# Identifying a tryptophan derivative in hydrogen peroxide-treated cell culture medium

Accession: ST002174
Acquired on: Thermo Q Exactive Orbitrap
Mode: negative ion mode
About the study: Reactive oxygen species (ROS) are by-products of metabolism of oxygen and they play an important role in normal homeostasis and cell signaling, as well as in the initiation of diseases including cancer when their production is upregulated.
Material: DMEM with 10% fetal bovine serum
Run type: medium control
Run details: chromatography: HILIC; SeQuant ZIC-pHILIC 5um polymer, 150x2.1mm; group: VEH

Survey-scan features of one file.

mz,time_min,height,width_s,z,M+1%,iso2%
126.0298,6.95,3.5e4,37,-,-,-
226.0731,6.95,3.5e4,29,-,-,-
226.1094,6.95,3.3e4,26,-,-,-
75.7968,6.95,3.2e4,9,-,-,-
135.0383,6.95,3.0e4,44,-,-,-
195.0881,6.95,2.8e4,33,-,-,-
253.0843,6.95,2.5e4,40,-,-,-
244.1202,6.95,2.3e4,13,-,-,-
905.0705,6.95,2.2e4,25,-,-,-
203.0680,6.95,2.2e4,39,-,-,-
144.0432,6.95,2.1e4,9,-,-,-
135.0665,6.97,1.0e5,7,-,-,-
227.1047,6.97,6.8e4,18,-,-,-
107.0149,6.97,5.6e4,37,-,-,-
122.0713,6.97,5.0e4,39,-,-,-
197.0827,6.97,3.5e4,32,-,-,-
147.0554,6.97,3.2e4,42,-,-,-
214.1094,6.97,3.1e4,26,-,-,-
158.0351,6.97,2.9e4,14,-,-,-
203.0569,6.97,2.7e4,13,-,-,-
119.0433,6.97,2.5e4,49,-,-,-
121.0522,6.97,2.3e4,18,-,-,-
80.0243,6.99,3.6e4,19,-,-,-
186.0449,7.01,1.9e5,10,-,-,-
139.0060,7.01,2.8e4,85,-,-,-
71.0127,7.03,5.4e4,22,-,-,-
115.0197,7.03,5.4e4,18,-,-,-
228.9315,7.03,3.8e4,24,-,-,-
269.9793,7.03,3.4e4,19,-,-,-
292.8916,7.03,3.3e4,22,-,-,-
289.9859,7.03,2.7e4,14,-,-,-
268.0953,7.03,2.4e4,44,-,-,-
173.9567,7.05,1.6e5,31,1,14,-
174.9540,7.05,1.0e5,30,-,-,-
208.9341,7.05,8.7e4,40,-,-,-
336.8987,7.05,7.5e4,68,-,-,-
310.9023,7.05,6.6e4,22,1,21,-
221.0119,7.05,5.6e4,7,-,-,-
194.9053,7.05,4.7e4,40,-,-,-
233.9240,7.05,4.4e4,14,-,-,-
